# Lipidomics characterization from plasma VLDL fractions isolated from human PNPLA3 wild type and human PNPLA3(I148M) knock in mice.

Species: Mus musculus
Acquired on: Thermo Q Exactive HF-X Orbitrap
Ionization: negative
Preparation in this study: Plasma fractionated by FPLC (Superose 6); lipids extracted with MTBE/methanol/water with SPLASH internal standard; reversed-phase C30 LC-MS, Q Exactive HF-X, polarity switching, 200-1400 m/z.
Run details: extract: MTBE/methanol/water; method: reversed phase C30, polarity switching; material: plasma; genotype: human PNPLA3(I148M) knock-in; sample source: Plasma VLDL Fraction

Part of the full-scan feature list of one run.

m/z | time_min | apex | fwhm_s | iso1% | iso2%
239.9029 | 14.18 | 6.3e4 | 6 | - | -
248.9397 | 14.20 | 2.5e5 | 3 | - | -
280.0900 | 14.20 | 1.1e5 | 36 | - | -
227.0281 | 14.20 | 6.1e4 | 17 | - | -
249.9638 | 14.21 | 1.5e5 | 23 | - | -
245.9890 | 14.21 | 8.3e4 | 23 | - | -
666.5109 | 14.21 | 8.3e4 | 18 | - | -
346.9974 | 14.21 | 6.9e4 | 12 | - | -
383.1189 | 14.23 | 6.6e4 | 13 | - | -
777.6363 | 14.23 | 6.3e4 | 7 | - | -
398.8869 | 14.23 | 6.0e4 | 15 | - | -
248.9495 | 14.24 | 1.9e5 | 11 | - | -
576.8832 | 14.24 | 8.8e4 | 51 | - | -
772.9588 | 14.24 | 7.0e4 | 16 | - | -
632.8827 | 14.25 | 7.5e4 | 7 | - | -
507.2080 | 14.27 | 1.5e5 | 32 | - | -
652.8293 | 14.27 | 1.2e5 | 24 | - | -
881.6125 | 14.27 | 1.1e5 | 18 | - | -
325.1846 | 14.27 | 8.5e4 | 13 | - | -
453.1364 | 14.27 | 7.5e4 | 18 | - | -
313.0464 | 14.27 | 6.5e4 | 8 | - | -
224.9554 | 14.28 | 1.1e5 | 25 | - | -
801.6141 | 14.28 | 8.7e4 | 8 | - | -
991.5710 | 14.30 | 9.5e4 | 12 | - | -
586.8385 | 14.30 | 8.6e4 | 24 | - | -
235.9192 | 14.30 | 6.6e4 | 10 | - | -
235.9331 | 14.30 | 6.1e4 | 9 | - | -
514.9216 | 14.31 | 1.1e5 | 46 | - | -
218.0781 | 14.31 | 8.0e4 | 85 | - | -
329.1585 | 14.31 | 7.5e4 | 25 | - | -
213.6542 | 14.31 | 7.1e4 | 13 | - | -
555.4985 | 14.31 | 6.7e4 | 9 | - | -
506.8722 | 14.31 | 6.6e4 | 9 | - | -
330.1121 | 14.33 | 2.4e5 | 28 | - | -
466.9450 | 14.33 | 9.8e4 | 60 | - | -
937.6058 | 14.33 | 7.7e4 | 7 | - | -
887.5670 | 14.33 | 7.4e4 | 5 | - | -
571.8935 | 14.33 | 6.4e4 | 8 | - | -
248.9449 | 14.34 | 2.5e5 | 14 | - | -
457.1672 | 14.34 | 1.0e5 | 42 | - | -
213.6482 | 14.34 | 1.0e5 | 11 | - | -
331.1128 | 14.34 | 9.5e4 | 27 | - | -
209.1542 | 14.34 | 8.5e4 | 52 | - | -
216.1178 | 14.34 | 7.4e4 | 17 | - | -
772.9587 | 14.34 | 7.3e4 | 6 | - | -
375.1639 | 14.34 | 6.6e4 | 9 | - | -
317.0969 | 14.36 | 1.4e5 | 30 | - | -
534.9315 | 14.36 | 1.1e5 | 10 | - | -
358.0857 | 14.36 | 9.3e4 | 9 | - | -
1058.5551 | 14.36 | 9.2e4 | 7 | - | -
649.5149 | 14.36 | 8.3e4 | 11 | - | -
213.8996 | 14.36 | 6.4e4 | 6 | - | -
990.5679 | 14.37 | 2.0e5 | 10 | - | -
634.8811 | 14.37 | 9.6e4 | 30 | - | -
249.1196 | 14.37 | 9.3e4 | 22 | - | -
314.1089 | 14.37 | 8.5e4 | 10 | - | -
400.1090 | 14.37 | 7.5e4 | 18 | - | -
480.9602 | 14.37 | 7.3e4 | 29 | - | -
548.9483 | 14.37 | 6.1e4 | 14 | - | -
357.2287 | 14.37 | 6.0e4 | 10 | - | -
428.1017 | 14.39 | 8.0e4 | 46 | - | -
327.0929 | 14.39 | 7.8e4 | 4 | - | -
716.5254 | 14.39 | 7.7e4 | 6 | - | -
581.5273 | 14.40 | 9.4e4 | 11 | - | -
534.8667 | 14.40 | 8.4e4 | 17 | - | -
456.9608 | 14.40 | 6.9e4 | 22 | - | -
249.9638 | 14.42 | 1.5e5 | 7 | - | -
398.8870 | 14.42 | 7.1e4 | 20 | - | -
237.0756 | 14.42 | 7.1e4 | 16 | - | -
540.8582 | 14.43 | 1.5e5 | 25 | - | -
357.1528 | 14.43 | 7.6e4 | 40 | - | -
239.9028 | 14.43 | 6.0e4 | 5 | - | -
212.9107 | 14.44 | 2.2e5 | 4 | - | -
236.9298 | 14.44 | 1.5e5 | 11 | - | -
225.8970 | 14.44 | 1.5e5 | 6 | - | -
285.9092 | 14.44 | 1.1e5 | 59 | - | -
314.9091 | 14.44 | 8.1e4 | 13 | - | -
858.6095 | 14.44 | 7.6e4 | 13 | - | -
341.1084 | 14.44 | 7.2e4 | 39 | - | -
548.8832 | 14.44 | 6.4e4 | 16 | - | -
1044.8577 | 14.46 | 1.2e5 | 7 | 75 | -
238.0078 | 14.46 | 9.7e4 | 71 | - | -
640.6262 | 14.46 | 9.1e4 | 7 | - | -
540.9241 | 14.46 | 8.6e4 | 68 | - | -
353.9550 | 14.46 | 7.8e4 | 17 | - | -
256.9555 | 14.46 | 6.6e4 | 3 | - | -
384.0837 | 14.46 | 6.3e4 | 9 | - | -
1110.8795 | 14.46 | 6.2e4 | 4 | - | -
1017.8385 | 14.47 | 2.3e5 | 9 | 66 | 51
342.0534 | 14.47 | 8.1e4 | 41 | - | -
853.6466 | 14.47 | 6.9e4 | 6 | - | -
250.9641 | 14.47 | 6.9e4 | 6 | - | -
249.9638 | 14.49 | 1.8e5 | 18 | - | -
731.6239 | 14.49 | 6.9e4 | 28 | - | -
584.8416 | 14.49 | 6.7e4 | 7 | - | -
260.9160 | 14.49 | 6.1e4 | 6 | - | -
396.8914 | 14.50 | 1.6e5 | 38 | - | -
719.5873 | 14.50 | 7.4e4 | 6 | - | -
1076.8909 | 14.50 | 7.3e4 | 6 | - | -
840.9462 | 14.50 | 6.9e4 | 15 | - | -
343.1240 | 14.52 | 2.2e5 | 56 | - | -
536.8644 | 14.52 | 1.5e5 | 41 | - | -
844.9486 | 14.52 | 1.1e5 | 14 | - | -
247.7945 | 14.52 | 9.1e4 | 27 | - | -
590.8981 | 14.52 | 7.6e4 | 54 | - | -
482.9578 | 14.53 | 1.3e5 | 16 | - | -
967.5720 | 14.53 | 1.3e5 | 11 | - | -
900.5873 | 14.53 | 1.0e5 | 11 | - | -
556.8712 | 14.53 | 9.7e4 | 9 | - | -
250.1605 | 14.53 | 9.4e4 | 72 | - | -
690.9558 | 14.53 | 8.4e4 | 40 | - | -
770.5735 | 14.53 | 7.6e4 | 12 | - | -
492.8564 | 14.53 | 7.5e4 | 17 | - | -
227.0280 | 14.53 | 7.2e4 | 9 | - | -
508.8939 | 14.53 | 6.7e4 | 16 | - | -
230.0976 | 14.53 | 6.1e4 | 5 | - | -
502.9034 | 14.55 | 2.6e5 | 46 | - | -
562.8748 | 14.55 | 2.0e5 | 9 | - | -
232.9318 | 14.55 | 1.4e5 | 5 | - | -
456.8982 | 14.55 | 8.0e4 | 32 | - | -
494.8531 | 14.55 | 6.6e4 | 15 | - | -
516.9191 | 14.56 | 2.1e5 | 55 | - | -
470.9394 | 14.56 | 2.0e5 | 47 | 44 | -
554.8741 | 14.56 | 1.6e5 | 29 | - | -
913.6052 | 14.56 | 1.2e5 | 13 | - | -
207.6481 | 14.56 | 1.2e5 | 14 | - | -
793.6300 | 14.56 | 1.1e5 | 22 | - | -
616.8706 | 14.56 | 1.0e5 | 28 | - | -
210.8839 | 14.56 | 8.9e4 | 8 | - | -
499.4360 | 14.56 | 8.9e4 | 65 | - | -
315.1035 | 14.56 | 7.9e4 | 8 | - | -
207.8993 | 14.56 | 7.7e4 | 9 | - | -
385.1346 | 14.56 | 7.5e4 | 41 | - | -
831.6452 | 14.56 | 7.0e4 | 7 | - | -
236.1056 | 14.56 | 6.7e4 | 17 | - | -
229.1079 | 14.56 | 6.0e4 | 10 | - | -
1034.5557 | 14.58 | 9.0e4 | 11 | - | -
820.5643 | 14.58 | 8.8e4 | 11 | - | -
207.6540 | 14.58 | 8.5e4 | 12 | - | -
960.5500 | 14.58 | 7.8e4 | 10 | - | -
294.1793 | 14.58 | 7.7e4 | 13 | - | -
301.5256 | 14.58 | 6.2e4 | 9 | - | -
966.5681 | 14.59 | 1.9e5 | 12 | - | -
358.0857 | 14.59 | 8.0e4 | 17 | - | -
258.9166 | 14.59 | 7.5e4 | 5 | - | -
262.0750 | 14.59 | 6.4e4 | 11 | - | -
314.9095 | 14.61 | 1.1e5 | 6 | - | -
527.4669 | 14.61 | 8.9e4 | 30 | - | -
245.9890 | 14.61 | 7.7e4 | 34 | - | -
573.8913 | 14.61 | 7.5e4 | 11 | - | -
460.8921 | 14.61 | 6.1e4 | 29 | - | -
248.8265 | 14.62 | 8.7e4 | 10 | - | -
350.8676 | 14.64 | 2.2e5 | 10 | - | -
770.9619 | 14.64 | 1.1e5 | 54 | - | -
225.8969 | 14.64 | 9.7e4 | 15 | - | -
542.8552 | 14.64 | 8.3e4 | 19 | - | -
602.8539 | 14.64 | 6.9e4 | 14 | - | -
571.8933 | 14.64 | 6.1e4 | 11 | - | -
248.7303 | 14.65 | 1.4e5 | 10 | - | -
231.1102 | 14.65 | 9.0e4 | 48 | - | -
249.2134 | 14.65 | 8.7e4 | 5 | - | -
586.8376 | 14.66 | 7.3e4 | 7 | - | -
237.0757 | 14.68 | 8.2e4 | 54 | - | -
288.9363 | 14.68 | 8.0e4 | 22 | - | -
384.0838 | 14.69 | 7.3e4 | 11 | - | -
329.1582 | 14.71 | 6.7e4 | 29 | - | -
362.9414 | 14.72 | 9.1e4 | 6 | - | -
346.9972 | 14.74 | 6.8e4 | 20 | - | -
278.1110 | 14.75 | 8.6e4 | 42 | - | -
371.9018 | 14.75 | 7.1e4 | 12 | - | -
248.9446 | 14.77 | 2.5e5 | 11 | - | -
562.8743 | 14.77 | 1.8e5 | 5 | - | -
248.8307 | 14.77 | 1.0e5 | 12 | - | -
314.9093 | 14.77 | 9.1e4 | 17 | - | -
756.9457 | 14.77 | 7.5e4 | 34 | - | -
317.9654 | 14.77 | 7.5e4 | 8 | - | -
315.1035 | 14.77 | 6.9e4 | 5 | - | -
840.9466 | 14.77 | 6.7e4 | 4 | - | -
249.9634 | 14.80 | 1.4e5 | 7 | - | -
659.4678 | 14.80 | 6.3e4 | 15 | - | -
590.8982 | 14.81 | 6.6e4 | 12 | - | -
358.0867 | 14.81 | 6.0e4 | 6 | - | -
248.9494 | 14.83 | 2.3e5 | 40 | - | -
1095.8535 | 14.83 | 6.8e4 | 8 | - | -
301.1150 | 14.83 | 6.6e4 | 7 | - | -
219.0984 | 14.84 | 8.2e4 | 20 | - | -
325.1845 | 14.84 | 7.4e4 | 33 | - | -
249.2139 | 14.86 | 8.6e4 | 16 | - | -
466.9446 | 14.87 | 7.6e4 | 19 | - | -
393.9434 | 14.87 | 6.1e4 | 16 | - | -
602.8549 | 14.87 | 6.0e4 | 6 | - | -
249.9638 | 14.89 | 1.7e5 | 7 | - | -
259.9360 | 14.89 | 6.7e4 | 9 | - | -
262.9896 | 14.93 | 1.0e5 | 38 | - | -
920.9538 | 14.93 | 7.4e4 | 9 | - | -
840.9460 | 14.93 | 7.4e4 | 6 | - | -
231.0485 | 14.93 | 6.9e4 | 32 | - | -
427.1562 | 14.93 | 6.9e4 | 7 | - | -
239.9029 | 14.93 | 6.5e4 | 16 | - | -
576.8828 | 14.93 | 6.0e4 | 4 | - | -
